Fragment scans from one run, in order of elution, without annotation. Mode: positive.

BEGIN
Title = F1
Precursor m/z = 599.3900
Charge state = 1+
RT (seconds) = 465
| Mass | rel. int. |
| ---: | ---: |
| 81.0330 | 4.9 |
| 84.0780 | 8.3 |
| 102.1171 | 35.2 |
| 123.0790 | 16.5 |
| 166.0401 | 8.9 |
| 184.1700 | 83.5 |
| 202.1151 | 8.4 |
| 216.1651 | 100.0 |
| 227.0800 | 3.8 |
| 242.1031 | 4.9 |
| 245.1750 | 3.2 |
| 285.1410 | 9.3 |
| 298.2520 | 85.6 |
| 302.2390 | 18.1 |
| 385.2621 | 39.1 |
| 416.2101 | 5.8 |
| 459.3560 | 4.9 |
| 467.3321 | 7.5 |
| 499.2880 | 26.7 |
END

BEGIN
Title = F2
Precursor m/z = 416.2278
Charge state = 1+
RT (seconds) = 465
| Mass | rel. int. |
| ---: | ---: |
| 57.9970 | 3.5 |
| 80.9950 | 4.2 |
| 118.9940 | 7.1 |
| 120.1200 | 3.1 |
| 123.1520 | 32.5 |
| 145.0620 | 4.3 |
| 159.0320 | 7.8 |
| 162.0161 | 6.1 |
| 176.0300 | 9.0 |
| 202.1261 | 52.8 |
| 216.1481 | 100.0 |
| 242.1060 | 5.0 |
| 284.1810 | 3.2 |
| 416.2310 | 67.9 |
END

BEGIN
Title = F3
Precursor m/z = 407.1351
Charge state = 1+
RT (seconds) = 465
| Mass | rel. int. |
| ---: | ---: |
| 81.0190 | 17.9 |
| 82.9330 | 14.8 |
| 90.9020 | 12.5 |
| 102.0960 | 7.7 |
| 104.9520 | 9.8 |
| 123.0880 | 5.2 |
| 134.9621 | 100.0 |
| 143.0420 | 6.8 |
| 144.9841 | 13.1 |
| 158.9270 | 7.6 |
| 174.9940 | 5.0 |
| 202.9751 | 30.7 |
| 209.0530 | 3.7 |
| 210.8901 | 6.5 |
| 212.9861 | 5.7 |
| 217.0730 | 4.9 |
| 218.9330 | 4.7 |
| 220.8420 | 9.8 |
| 227.0340 | 9.4 |
| 231.0181 | 8.8 |
| 232.8760 | 9.1 |
| 240.9600 | 4.9 |
| 244.9390 | 3.7 |
| 270.8411 | 34.4 |
| 280.8870 | 6.1 |
| 287.1220 | 5.3 |
| 288.9401 | 20.6 |
| 290.9220 | 9.3 |
| 292.8320 | 12.9 |
| 303.0370 | 4.5 |
| 330.9990 | 4.1 |
| 338.7350 | 3.7 |
| 339.1310 | 16.6 |
| 347.0210 | 6.7 |
| 348.9640 | 12.9 |
| 361.0660 | 4.1 |
END

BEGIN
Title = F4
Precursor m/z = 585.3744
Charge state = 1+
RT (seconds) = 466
| Mass | rel. int. |
| ---: | ---: |
| 80.9910 | 8.2 |
| 102.0630 | 75.0 |
| 123.1470 | 46.1 |
| 134.9870 | 5.7 |
| 158.9571 | 10.6 |
| 166.1340 | 9.0 |
| 175.9891 | 5.9 |
| 202.0860 | 74.1 |
| 216.1290 | 100.0 |
| 231.0921 | 3.5 |
| 242.0470 | 5.9 |
| 246.0681 | 4.6 |
| 249.0291 | 3.6 |
| 267.0280 | 3.5 |
| 284.1790 | 94.6 |
| 298.3291 | 3.7 |
| 302.1140 | 12.4 |
| 324.2771 | 18.2 |
| 328.2080 | 7.7 |
| 331.2210 | 3.7 |
| 333.7040 | 3.7 |
| 371.2401 | 67.0 |
| 371.8340 | 3.5 |
| 381.0540 | 4.0 |
| 385.2670 | 46.7 |
| 391.6680 | 3.4 |
| 402.1821 | 16.6 |
| 416.2971 | 3.3 |
| 423.2270 | 7.6 |
| 449.1810 | 7.6 |
| 464.3351 | 3.4 |
| 467.2761 | 22.9 |
| 471.1900 | 3.5 |
| 485.2900 | 29.7 |
| 509.0620 | 3.7 |
| 527.0050 | 3.3 |
END

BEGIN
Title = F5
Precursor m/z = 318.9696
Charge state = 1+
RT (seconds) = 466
| Mass | rel. int. |
| ---: | ---: |
| 64.9250 | 11.4 |
| 74.9710 | 3.4 |
| 80.9000 | 86.9 |
| 82.8930 | 18.0 |
| 91.0420 | 12.8 |
| 98.9941 | 18.8 |
| 104.9420 | 4.1 |
| 114.9790 | 3.9 |
| 121.0740 | 42.1 |
| 123.1440 | 7.6 |
| 134.9771 | 100.0 |
| 138.8600 | 10.4 |
| 140.9550 | 5.0 |
| 142.9650 | 11.3 |
| 144.9250 | 14.1 |
| 161.1560 | 4.0 |
| 162.9180 | 3.5 |
| 173.0110 | 3.3 |
| 182.9310 | 8.0 |
| 190.9660 | 22.3 |
| 192.9870 | 6.2 |
| 198.9390 | 5.3 |
| 203.0670 | 98.4 |
| 217.0680 | 3.6 |
| 225.0551 | 30.0 |
| 231.0800 | 3.3 |
| 240.9081 | 3.7 |
| 250.9250 | 9.4 |
| 259.0401 | 11.5 |
| 260.7900 | 8.6 |
| 261.2501 | 4.1 |
| 273.1570 | 4.7 |
| 277.1221 | 3.9 |
| 282.9261 | 5.7 |
| 290.8081 | 4.9 |
| 301.1720 | 6.3 |
END

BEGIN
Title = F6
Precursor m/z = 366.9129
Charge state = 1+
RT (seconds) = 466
| Mass | rel. int. |
| ---: | ---: |
| 64.8880 | 14.3 |
| 80.9660 | 70.8 |
| 82.8700 | 20.9 |
| 84.9331 | 15.4 |
| 91.0141 | 44.6 |
| 105.0151 | 91.7 |
| 123.1020 | 9.8 |
| 135.0020 | 41.3 |
| 158.9580 | 19.0 |
| 163.0000 | 27.4 |
| 173.0090 | 21.8 |
| 186.9830 | 10.1 |
| 191.1210 | 46.4 |
| 203.0410 | 20.2 |
| 222.8931 | 14.4 |
| 226.0461 | 54.8 |
| 231.0090 | 33.7 |
| 240.9001 | 50.0 |
| 243.9960 | 100.0 |
| 246.9070 | 9.5 |
| 249.0271 | 69.0 |
| 250.7370 | 6.8 |
| 262.8480 | 7.2 |
| 269.0910 | 7.4 |
| 270.7391 | 21.1 |
| 271.0660 | 21.2 |
| 289.0140 | 14.7 |
| 298.7870 | 12.1 |
| 299.1190 | 12.4 |
| 302.8480 | 7.2 |
| 306.9691 | 38.2 |
| 308.9370 | 27.8 |
| 316.8990 | 7.6 |
| 320.9120 | 10.4 |
| 339.2050 | 7.3 |
| 349.1120 | 11.7 |
END

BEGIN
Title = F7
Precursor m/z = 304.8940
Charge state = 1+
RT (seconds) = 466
| Mass | rel. int. |
| ---: | ---: |
| 81.0070 | 9.8 |
| 90.9540 | 13.2 |
| 102.1251 | 7.5 |
| 135.0420 | 6.7 |
| 143.1370 | 6.6 |
| 144.9951 | 4.6 |
| 164.0251 | 100.0 |
| 189.0450 | 5.2 |
| 202.1020 | 9.5 |
| 244.9671 | 11.4 |
| 246.1620 | 3.0 |
| 246.9850 | 6.0 |
| 287.1071 | 3.3 |
END

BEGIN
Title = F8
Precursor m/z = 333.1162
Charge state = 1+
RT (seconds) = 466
| Mass | rel. int. |
| ---: | ---: |
| 81.0070 | 100.0 |
| 82.8960 | 4.6 |
| 84.0151 | 4.2 |
| 90.8910 | 18.6 |
| 97.1151 | 3.9 |
| 98.9590 | 3.5 |
| 123.0310 | 16.9 |
| 129.0350 | 10.0 |
| 134.9870 | 22.7 |
| 138.8440 | 3.6 |
| 143.0490 | 10.6 |
| 144.9380 | 6.8 |
| 149.0170 | 4.6 |
| 159.0341 | 8.2 |
| 166.8750 | 6.0 |
| 188.9581 | 7.6 |
| 196.9300 | 12.4 |
| 202.0810 | 10.6 |
| 203.0680 | 3.2 |
| 208.9780 | 4.0 |
| 214.9930 | 5.5 |
| 216.1160 | 13.4 |
| 217.1360 | 14.3 |
| 227.0420 | 3.8 |
| 244.9510 | 3.4 |
| 264.9820 | 9.3 |
| 272.8830 | 7.3 |
| 274.9970 | 8.2 |
| 287.0521 | 4.4 |
| 315.0920 | 8.3 |
END

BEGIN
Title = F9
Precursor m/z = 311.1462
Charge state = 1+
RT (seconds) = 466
| Mass | rel. int. |
| ---: | ---: |
| 56.9490 | 4.3 |
| 72.9950 | 19.2 |
| 80.9020 | 5.6 |
| 91.0011 | 21.7 |
| 107.0390 | 4.9 |
| 123.1450 | 6.1 |
| 134.9951 | 18.5 |
| 175.0170 | 19.5 |
| 184.8271 | 3.7 |
| 191.0110 | 4.1 |
| 221.0851 | 80.2 |
| 224.9931 | 40.5 |
| 226.9680 | 7.6 |
| 230.9361 | 15.6 |
| 238.9930 | 100.0 |
| 242.9281 | 12.1 |
| 252.8240 | 4.2 |
| 253.1510 | 5.7 |
END

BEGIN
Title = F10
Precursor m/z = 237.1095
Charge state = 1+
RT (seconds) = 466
| Mass | rel. int. |
| ---: | ---: |
| 56.9791 | 30.1 |
| 58.9800 | 23.4 |
| 62.9040 | 21.6 |
| 80.9880 | 52.8 |
| 82.9940 | 33.3 |
| 84.9981 | 23.5 |
| 88.8880 | 24.3 |
| 90.9010 | 100.0 |
| 95.1100 | 83.0 |
| 97.1100 | 29.5 |
| 105.0720 | 24.0 |
| 107.0591 | 58.2 |
| 109.1250 | 30.0 |
| 111.0810 | 30.0 |
| 119.1320 | 21.4 |
| 120.9830 | 35.8 |
| 123.0260 | 41.4 |
| 125.0960 | 25.1 |
| 133.0140 | 28.8 |
| 135.0100 | 39.0 |
| 137.1630 | 41.5 |
| 140.9520 | 39.5 |
| 141.9270 | 22.8 |
| 146.1500 | 21.7 |
| 148.9301 | 24.4 |
| 159.0560 | 35.3 |
| 160.9850 | 40.2 |
| 172.9870 | 30.4 |
| 177.0400 | 60.5 |
| 179.0981 | 84.2 |
| 191.0551 | 46.9 |
| 195.0240 | 27.9 |
| 201.0901 | 28.1 |
| 208.9401 | 32.6 |
| 219.1301 | 58.2 |
| 220.0360 | 72.5 |
END

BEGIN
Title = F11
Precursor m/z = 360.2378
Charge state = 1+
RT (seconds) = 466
| Mass | rel. int. |
| ---: | ---: |
| 57.0011 | 3.4 |
| 61.9990 | 4.9 |
| 72.9811 | 5.9 |
| 80.9750 | 10.0 |
| 84.0800 | 8.5 |
| 99.0350 | 20.5 |
| 100.0240 | 7.1 |
| 102.1220 | 100.0 |
| 115.0820 | 5.3 |
| 123.1021 | 31.0 |
| 128.1201 | 6.3 |
| 141.9980 | 6.9 |
| 146.0060 | 6.9 |
| 159.0370 | 36.5 |
| 159.9911 | 3.1 |
| 162.9790 | 10.7 |
| 164.0650 | 5.2 |
| 176.0260 | 18.0 |
| 184.0970 | 7.5 |
| 202.2570 | 3.3 |
| 216.1241 | 48.5 |
| 219.0190 | 4.4 |
| 224.0551 | 3.7 |
| 260.0310 | 20.7 |
| 291.8900 | 3.3 |
| 302.0451 | 3.8 |
END

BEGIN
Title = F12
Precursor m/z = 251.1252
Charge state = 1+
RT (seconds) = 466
| Mass | rel. int. |
| ---: | ---: |
| 56.9881 | 9.9 |
| 58.9961 | 100.0 |
| 64.9910 | 4.7 |
| 80.9081 | 14.0 |
| 82.8960 | 3.2 |
| 95.0610 | 13.2 |
| 98.9080 | 25.6 |
| 102.0830 | 4.2 |
| 104.9751 | 5.2 |
| 107.0631 | 3.6 |
| 116.9910 | 5.9 |
| 120.0700 | 9.8 |
| 121.0660 | 5.6 |
| 123.1131 | 5.6 |
| 124.9840 | 3.9 |
| 133.1710 | 5.3 |
| 135.0670 | 35.1 |
| 137.1571 | 3.5 |
| 144.9420 | 4.2 |
| 148.9960 | 24.2 |
| 153.0170 | 7.1 |
| 162.8810 | 7.0 |
| 164.9660 | 3.1 |
| 173.1210 | 3.7 |
| 191.0560 | 25.6 |
| 222.9430 | 5.2 |
| 233.2090 | 12.0 |
END

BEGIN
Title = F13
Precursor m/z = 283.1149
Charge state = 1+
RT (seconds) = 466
| Mass | rel. int. |
| ---: | ---: |
| 54.8921 | 10.1 |
| 87.9911 | 34.4 |
| 142.0580 | 100.0 |
END

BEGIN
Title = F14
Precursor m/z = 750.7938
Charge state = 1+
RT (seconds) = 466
| Mass | rel. int. |
| ---: | ---: |
| 80.9330 | 14.3 |
| 82.8710 | 7.2 |
| 91.0201 | 11.4 |
| 134.9900 | 11.4 |
| 158.9070 | 7.3 |
| 216.8810 | 100.0 |
| 226.9211 | 52.7 |
| 285.0300 | 8.0 |
| 294.8730 | 6.7 |
| 296.8931 | 7.5 |
| 304.8570 | 6.3 |
| 342.9370 | 13.6 |
| 352.9780 | 24.4 |
| 362.9260 | 7.5 |
| 367.1190 | 7.8 |
| 371.0770 | 8.3 |
| 372.8780 | 10.3 |
| 384.7990 | 6.6 |
| 390.9041 | 10.5 |
| 402.8350 | 15.1 |
| 410.8221 | 19.6 |
| 418.8640 | 7.5 |
| 420.9271 | 14.1 |
| 426.8290 | 8.0 |
| 428.8360 | 8.1 |
| 438.7971 | 14.6 |
| 450.6681 | 8.0 |
| 452.8951 | 8.1 |
| 459.2250 | 8.4 |
| 478.7610 | 8.9 |
| 516.7480 | 6.1 |
| 536.9230 | 6.9 |
| 555.0291 | 6.5 |
| 574.6761 | 7.2 |
| 575.2250 | 6.0 |
| 615.0370 | 6.2 |
END

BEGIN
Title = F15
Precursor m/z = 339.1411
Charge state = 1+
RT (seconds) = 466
| Mass | rel. int. |
| ---: | ---: |
| 56.9881 | 4.2 |
| 64.9810 | 5.9 |
| 80.9591 | 24.9 |
| 82.9950 | 20.0 |
| 84.9960 | 5.1 |
| 90.9721 | 45.3 |
| 105.0110 | 31.0 |
| 110.9030 | 4.7 |
| 123.0291 | 6.4 |
| 135.0101 | 100.0 |
| 140.9730 | 3.4 |
| 143.0030 | 7.2 |
| 144.9691 | 20.7 |
| 158.9841 | 25.8 |
| 160.9460 | 3.5 |
| 162.9811 | 4.1 |
| 173.0150 | 29.6 |
| 178.9940 | 3.6 |
| 184.1470 | 3.1 |
| 185.1551 | 9.9 |
| 202.9821 | 94.9 |
| 209.0640 | 4.9 |
| 220.9440 | 14.9 |
| 223.1551 | 3.6 |
| 224.9400 | 9.5 |
| 234.9350 | 5.1 |
| 242.8430 | 13.2 |
| 251.0161 | 4.3 |
| 270.8620 | 40.4 |
| 279.0960 | 3.9 |
| 281.1130 | 6.4 |
| 292.9880 | 5.1 |
| 303.0410 | 3.7 |
| 320.9570 | 4.5 |
| 321.3461 | 3.9 |
END

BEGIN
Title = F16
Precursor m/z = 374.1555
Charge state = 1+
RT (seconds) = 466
| Mass | rel. int. |
| ---: | ---: |
| 72.9650 | 7.0 |
| 74.1060 | 5.6 |
| 81.0500 | 8.1 |
| 82.9500 | 4.6 |
| 91.0300 | 18.6 |
| 92.0650 | 6.9 |
| 123.1090 | 16.3 |
| 130.0060 | 3.9 |
| 134.0970 | 6.6 |
| 147.9841 | 10.8 |
| 158.9630 | 3.7 |
| 159.9740 | 5.2 |
| 164.1290 | 5.6 |
| 176.0741 | 100.0 |
| 177.0350 | 5.4 |
| 178.0280 | 6.0 |
| 200.0521 | 8.2 |
| 210.0520 | 6.3 |
| 213.1021 | 3.7 |
| 228.0220 | 5.0 |
| 233.0310 | 5.5 |
| 234.2350 | 4.5 |
| 247.8921 | 5.4 |
| 258.1520 | 3.9 |
| 274.1251 | 7.4 |
| 285.9580 | 4.1 |
| 286.9101 | 9.5 |
| 287.9290 | 5.6 |
| 288.8770 | 4.9 |
| 305.9020 | 5.0 |
| 314.2240 | 3.9 |
| 316.0700 | 6.4 |
| 346.0301 | 4.7 |
| 356.1570 | 7.2 |
| 357.8170 | 5.0 |
| 358.1930 | 3.7 |
END

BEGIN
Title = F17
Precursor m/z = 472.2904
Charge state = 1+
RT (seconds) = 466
| Mass | rel. int. |
| ---: | ---: |
| 81.0080 | 12.1 |
| 84.0691 | 5.6 |
| 85.0080 | 5.3 |
| 95.0741 | 6.8 |
| 98.9651 | 6.7 |
| 102.0891 | 50.2 |
| 103.1271 | 11.4 |
| 123.0731 | 46.5 |
| 124.1240 | 4.8 |
| 133.0670 | 10.3 |
| 142.0311 | 4.9 |
| 162.0950 | 7.1 |
| 164.9670 | 9.6 |
| 176.0680 | 11.3 |
| 185.1061 | 5.3 |
| 191.0000 | 4.4 |
| 199.9201 | 8.0 |
| 202.1441 | 5.1 |
| 203.2280 | 5.9 |
| 209.8840 | 17.1 |
| 216.1830 | 80.4 |
| 228.0190 | 7.1 |
| 251.0100 | 4.5 |
| 258.1160 | 100.0 |
| 272.1530 | 4.6 |
| 284.1261 | 10.1 |
| 298.1000 | 4.8 |
| 302.1500 | 6.6 |
| 303.1610 | 6.7 |
| 331.0650 | 5.8 |
| 331.9420 | 7.4 |
| 371.3930 | 11.9 |
| 372.2291 | 27.4 |
| 390.0540 | 6.3 |
| 412.1241 | 5.7 |
| 425.8520 | 4.9 |
END

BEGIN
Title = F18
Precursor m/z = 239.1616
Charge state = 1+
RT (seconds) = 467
| Mass | rel. int. |
| ---: | ---: |
| 56.9590 | 13.5 |
| 64.9611 | 8.5 |
| 69.0291 | 5.8 |
| 73.0151 | 46.6 |
| 81.0320 | 12.5 |
| 83.0640 | 4.9 |
| 85.1111 | 4.1 |
| 89.0140 | 25.9 |
| 90.9800 | 56.7 |
| 95.0881 | 3.6 |
| 97.0760 | 7.3 |
| 105.0210 | 14.6 |
| 107.0901 | 4.1 |
| 109.0790 | 9.3 |
| 111.0620 | 5.2 |
| 119.0290 | 3.9 |
| 121.0310 | 7.5 |
| 123.0390 | 15.4 |
| 125.0950 | 3.6 |
| 133.0150 | 11.8 |
| 137.1200 | 6.1 |
| 139.0570 | 4.0 |
| 141.0610 | 5.1 |
| 149.1130 | 4.7 |
| 150.9960 | 3.4 |
| 161.0720 | 5.1 |
| 163.0080 | 6.9 |
| 165.0630 | 10.7 |
| 166.9750 | 9.0 |
| 170.9271 | 5.2 |
| 179.0780 | 8.4 |
| 181.0731 | 3.3 |
| 193.1100 | 3.3 |
| 196.9480 | 6.1 |
| 221.0421 | 100.0 |
| 225.0290 | 3.8 |
END

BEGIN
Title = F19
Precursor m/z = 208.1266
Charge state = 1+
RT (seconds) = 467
| Mass | rel. int. |
| ---: | ---: |
| 58.9620 | 4.7 |
| 66.9361 | 36.0 |
| 69.9240 | 3.2 |
| 84.9720 | 3.5 |
| 88.0480 | 3.8 |
| 146.0231 | 9.7 |
| 148.0981 | 100.0 |
| 150.1121 | 3.5 |
| 165.0400 | 4.2 |
| 166.1010 | 55.6 |
| 166.9970 | 11.3 |
| 190.1190 | 3.6 |
END

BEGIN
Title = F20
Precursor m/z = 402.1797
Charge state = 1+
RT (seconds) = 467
| Mass | rel. int. |
| ---: | ---: |
| 73.0100 | 17.0 |
| 80.9190 | 58.7 |
| 82.8710 | 28.7 |
| 90.9560 | 38.6 |
| 99.0340 | 94.8 |
| 100.0180 | 42.8 |
| 123.1251 | 32.8 |
| 137.1020 | 20.2 |
| 140.9450 | 20.5 |
| 149.0361 | 36.9 |
| 166.9440 | 24.4 |
| 167.9760 | 15.2 |
| 185.0500 | 21.7 |
| 197.0381 | 35.9 |
| 198.9321 | 19.1 |
| 206.8521 | 15.9 |
| 209.0920 | 17.0 |
| 216.9700 | 26.3 |
| 221.0771 | 34.4 |
| 222.0011 | 55.3 |
| 225.0681 | 93.0 |
| 226.0390 | 100.0 |
| 226.8880 | 13.6 |
| 227.9730 | 16.8 |
| 239.0231 | 51.2 |
| 240.0090 | 68.4 |
| 255.0661 | 22.8 |
| 266.9471 | 37.3 |
| 270.8720 | 13.8 |
| 287.0560 | 18.9 |
| 295.1590 | 35.4 |
| 296.1031 | 85.7 |
| 299.9850 | 36.8 |
| 314.0320 | 25.7 |
| 343.0610 | 14.2 |
| 345.0591 | 14.2 |
END

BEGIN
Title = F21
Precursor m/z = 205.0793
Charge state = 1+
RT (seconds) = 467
| Mass | rel. int. |
| ---: | ---: |
| 54.9020 | 19.5 |
| 86.0311 | 8.1 |
| 87.9840 | 5.5 |
| 100.0851 | 39.1 |
| 147.0160 | 6.3 |
| 147.9460 | 11.9 |
| 150.0490 | 6.0 |
| 164.0110 | 43.1 |
| 164.9391 | 100.0 |
| 166.0840 | 4.9 |
| 168.0831 | 15.4 |
| 174.0011 | 3.3 |
| 189.0780 | 4.0 |
END

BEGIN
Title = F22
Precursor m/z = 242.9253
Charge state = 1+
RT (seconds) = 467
| Mass | rel. int. |
| ---: | ---: |
| 43.9340 | 4.1 |
| 54.9381 | 12.2 |
| 56.9361 | 17.7 |
| 57.9181 | 5.0 |
| 61.9341 | 11.8 |
| 66.9301 | 3.9 |
| 81.0100 | 25.7 |
| 83.0510 | 8.3 |
| 84.0601 | 12.6 |
| 85.0031 | 13.5 |
| 95.0750 | 3.7 |
| 100.9600 | 4.2 |
| 102.1141 | 100.0 |
| 103.1000 | 10.2 |
| 113.0220 | 6.1 |
| 116.0900 | 5.6 |
| 117.0400 | 3.5 |
| 123.1190 | 35.8 |
| 127.0421 | 4.4 |
| 128.0910 | 3.4 |
| 143.0420 | 29.8 |
| 145.0700 | 18.2 |
| 159.0020 | 7.9 |
| 168.9210 | 4.7 |
| 184.8650 | 7.2 |
| 193.1520 | 20.1 |
| 202.1100 | 30.2 |
| 212.9510 | 7.1 |
| 215.2130 | 4.2 |
| 216.9990 | 7.2 |
| 224.9341 | 4.9 |
END

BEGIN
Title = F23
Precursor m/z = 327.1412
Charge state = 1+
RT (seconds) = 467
| Mass | rel. int. |
| ---: | ---: |
| 56.9481 | 7.3 |
| 64.9540 | 24.3 |
| 80.9570 | 56.3 |
| 82.9420 | 15.3 |
| 89.0510 | 7.2 |
| 91.0091 | 7.9 |
| 95.0780 | 10.4 |
| 98.9850 | 82.2 |
| 121.0611 | 10.5 |
| 122.9540 | 14.3 |
| 133.0610 | 9.3 |
| 140.9281 | 8.0 |
| 142.9180 | 8.0 |
| 146.9571 | 7.4 |
| 153.0420 | 13.4 |
| 164.0580 | 12.5 |
| 171.0160 | 6.7 |
| 174.9521 | 14.5 |
| 181.0891 | 6.6 |
| 186.0480 | 6.8 |
| 188.9440 | 14.1 |
| 191.0571 | 100.0 |
| 197.0680 | 11.4 |
| 208.9620 | 15.5 |
| 215.0421 | 6.8 |
| 228.9910 | 11.6 |
| 230.8110 | 10.4 |
| 233.0580 | 28.1 |
| 251.0220 | 22.6 |
| 267.0610 | 15.2 |
| 269.0320 | 32.0 |
| 270.9000 | 7.3 |
| 281.0171 | 10.9 |
| 287.0370 | 9.3 |
| 299.0400 | 6.7 |
| 309.0380 | 12.2 |
END

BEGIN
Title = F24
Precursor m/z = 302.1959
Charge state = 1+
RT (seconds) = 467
| Mass | rel. int. |
| ---: | ---: |
| 54.8951 | 10.6 |
| 57.9521 | 13.8 |
| 64.9030 | 9.0 |
| 81.0480 | 24.1 |
| 83.9510 | 9.3 |
| 90.9351 | 51.5 |
| 99.0001 | 41.1 |
| 100.1371 | 9.3 |
| 102.0060 | 68.7 |
| 103.1200 | 32.0 |
| 105.1010 | 11.0 |
| 121.0841 | 7.5 |
| 123.0070 | 25.3 |
| 124.1010 | 33.3 |
| 129.1280 | 8.8 |
| 135.0780 | 14.9 |
| 145.1410 | 9.6 |
| 147.1371 | 6.7 |
| 166.9740 | 49.9 |
| 173.0160 | 10.9 |
| 175.0540 | 17.6 |
| 177.0530 | 24.4 |
| 183.1360 | 7.3 |
| 186.9890 | 7.5 |
| 188.9230 | 14.0 |
| 190.9480 | 11.3 |
| 201.9760 | 10.6 |
| 203.1180 | 8.7 |
| 206.8380 | 10.5 |
| 216.8871 | 8.1 |
| 231.1760 | 8.3 |
| 235.0070 | 33.1 |
| 243.0361 | 20.1 |
| 244.9471 | 100.0 |
| 256.8420 | 7.6 |
| 285.2410 | 13.4 |
END

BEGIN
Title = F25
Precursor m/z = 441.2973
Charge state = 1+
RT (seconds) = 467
| Mass | rel. int. |
| ---: | ---: |
| 80.9280 | 32.8 |
| 86.0870 | 4.4 |
| 99.0431 | 100.0 |
| 102.0290 | 52.8 |
| 118.9960 | 7.8 |
| 123.1380 | 16.4 |
| 133.0011 | 6.5 |
| 134.9190 | 6.8 |
| 140.0990 | 42.0 |
| 143.1320 | 6.3 |
| 158.9490 | 7.3 |
| 174.8690 | 5.1 |
| 177.0430 | 7.0 |
| 184.1781 | 29.0 |
| 185.0900 | 5.5 |
| 188.8920 | 6.8 |
| 202.0160 | 8.7 |
| 203.1180 | 7.3 |
| 210.0701 | 4.5 |
| 213.0700 | 5.6 |
| 234.1871 | 9.4 |
| 254.9530 | 4.8 |
| 261.1471 | 5.1 |
| 266.9420 | 7.1 |
| 268.9360 | 4.2 |
| 300.9110 | 6.8 |
| 302.0840 | 4.3 |
| 315.2160 | 21.8 |
| 334.6970 | 6.1 |
| 341.2141 | 16.7 |
| 352.0820 | 36.6 |
| 372.9550 | 6.2 |
| 373.3450 | 5.4 |
| 383.1850 | 17.8 |
| 405.1950 | 5.4 |
| 423.1381 | 8.5 |
END

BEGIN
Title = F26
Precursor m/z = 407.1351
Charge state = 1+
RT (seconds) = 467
| Mass | rel. int. |
| ---: | ---: |
| 62.0340 | 21.5 |
| 81.0360 | 47.9 |
| 82.9281 | 33.2 |
| 85.0330 | 32.7 |
| 90.9541 | 20.9 |
| 98.8520 | 21.5 |
| 102.0211 | 21.5 |
| 123.1020 | 23.0 |
| 135.0360 | 58.2 |
| 135.9890 | 37.7 |
| 162.0551 | 49.0 |
| 164.0110 | 69.4 |
| 170.0170 | 25.2 |
| 176.1040 | 86.0 |
| 187.1151 | 25.1 |
| 203.8980 | 38.2 |
| 204.2351 | 25.9 |
| 207.0250 | 31.2 |
| 210.1400 | 100.0 |
| 213.9480 | 25.9 |
| 220.0011 | 27.1 |
| 228.1010 | 37.5 |
| 248.9510 | 35.6 |
| 271.8641 | 76.9 |
| 279.1820 | 42.6 |
| 281.9320 | 21.6 |
| 284.7891 | 40.4 |
| 289.9950 | 39.7 |
| 290.8580 | 21.2 |
| 301.2920 | 21.9 |
| 339.7090 | 26.1 |
| 340.2650 | 42.2 |
| 349.7291 | 38.6 |
| 362.0890 | 30.7 |
| 372.1070 | 27.0 |
| 390.3120 | 42.9 |
END

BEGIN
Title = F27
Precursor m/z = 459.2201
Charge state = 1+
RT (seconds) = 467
| Mass | rel. int. |
| ---: | ---: |
| 73.0160 | 15.6 |
| 80.9140 | 10.4 |
| 82.8850 | 7.1 |
| 90.9850 | 16.4 |
| 123.0370 | 30.0 |
| 128.9380 | 6.4 |
| 133.0741 | 8.3 |
| 134.8931 | 14.9 |
| 137.0051 | 9.2 |
| 143.0171 | 9.5 |
| 149.0130 | 50.6 |
| 162.8530 | 7.0 |
| 167.0470 | 58.2 |
| 190.8811 | 6.3 |
| 196.9960 | 15.4 |
| 216.0680 | 21.5 |
| 221.0300 | 62.2 |
| 225.1100 | 100.0 |
| 226.9350 | 15.7 |
| 239.0350 | 93.7 |
| 253.1010 | 7.0 |
| 255.0330 | 39.7 |
| 278.9611 | 6.7 |
| 280.9890 | 12.4 |
| 283.0020 | 8.7 |
| 289.0990 | 7.5 |
| 295.0330 | 24.7 |
| 298.9961 | 84.5 |
| 301.0121 | 6.6 |
| 313.3120 | 6.7 |
| 323.0510 | 19.3 |
| 329.0630 | 6.6 |
| 333.1180 | 7.3 |
| 355.0380 | 10.1 |
| 368.9430 | 10.1 |
| 401.1480 | 10.8 |
END

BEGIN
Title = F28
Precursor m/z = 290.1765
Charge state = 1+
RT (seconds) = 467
| Mass | rel. int. |
| ---: | ---: |
| 57.0300 | 11.9 |
| 58.0191 | 11.2 |
| 61.9630 | 6.2 |
| 81.0421 | 65.4 |
| 82.1110 | 7.4 |
| 83.9810 | 17.4 |
| 84.9800 | 14.2 |
| 88.0270 | 7.1 |
| 90.9010 | 16.7 |
| 95.0170 | 7.4 |
| 99.0130 | 10.9 |
| 101.0400 | 6.9 |
| 102.0890 | 48.1 |
| 105.0730 | 13.2 |
| 120.0761 | 7.6 |
| 123.1251 | 64.3 |
| 124.0910 | 9.9 |
| 142.9980 | 36.7 |
| 144.9690 | 35.1 |
| 148.0840 | 27.5 |
| 149.0571 | 21.4 |
| 155.9910 | 10.4 |
| 162.0840 | 18.6 |
| 163.8630 | 8.8 |
| 164.1830 | 7.5 |
| 166.1820 | 10.8 |
| 167.0341 | 23.4 |
| 168.0710 | 100.0 |
| 169.0180 | 16.6 |
| 184.1730 | 10.2 |
| 192.9010 | 7.2 |
| 202.1140 | 94.3 |
| 221.9320 | 11.3 |
| 243.2490 | 9.9 |
| 245.0330 | 6.5 |
| 272.2001 | 8.5 |
END

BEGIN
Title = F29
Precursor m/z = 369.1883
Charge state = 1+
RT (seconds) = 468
| Mass | rel. int. |
| ---: | ---: |
| 73.0080 | 6.6 |
| 90.9881 | 9.5 |
| 96.9461 | 4.2 |
| 104.9980 | 7.9 |
| 135.0730 | 3.0 |
| 149.0240 | 86.4 |
| 167.0130 | 78.9 |
| 174.9790 | 4.1 |
| 225.0530 | 8.7 |
| 230.8471 | 4.0 |
| 232.9870 | 8.1 |
| 240.9660 | 3.0 |
| 281.0760 | 20.5 |
| 283.0210 | 5.2 |
| 299.0290 | 100.0 |
| 300.9380 | 6.5 |
| 311.0600 | 3.3 |
| 327.0521 | 21.5 |
END

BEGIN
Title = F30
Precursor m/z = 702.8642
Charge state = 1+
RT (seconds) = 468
| Mass | rel. int. |
| ---: | ---: |
| 80.9440 | 11.0 |
| 90.8800 | 8.4 |
| 134.9960 | 12.2 |
| 158.9330 | 25.1 |
| 216.9450 | 6.1 |
| 218.9970 | 5.9 |
| 226.9760 | 100.0 |
| 247.0050 | 6.2 |
| 254.8770 | 6.0 |
| 256.8010 | 9.6 |
| 264.8251 | 6.7 |
| 294.8810 | 11.7 |
| 304.8210 | 21.3 |
| 313.0921 | 6.7 |
| 314.8110 | 9.3 |
| 324.9760 | 6.1 |
| 342.8010 | 6.3 |
| 362.6930 | 5.9 |
| 363.0950 | 18.0 |
| 382.8781 | 9.4 |
| 385.8930 | 6.0 |
| 390.7301 | 12.6 |
| 392.6900 | 5.9 |
| 400.8560 | 6.2 |
| 408.8391 | 6.4 |
| 430.7680 | 19.5 |
| 440.6550 | 9.7 |
| 450.8551 | 8.1 |
| 452.9351 | 7.2 |
| 471.0961 | 6.6 |
| 490.9920 | 8.6 |
| 492.7431 | 6.3 |
| 498.8581 | 6.6 |
| 506.7520 | 8.5 |
| 509.1820 | 8.8 |
| 514.5090 | 6.2 |
END

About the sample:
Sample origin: Homo sapiens
Mass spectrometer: Orbitrap Eclipse
Sample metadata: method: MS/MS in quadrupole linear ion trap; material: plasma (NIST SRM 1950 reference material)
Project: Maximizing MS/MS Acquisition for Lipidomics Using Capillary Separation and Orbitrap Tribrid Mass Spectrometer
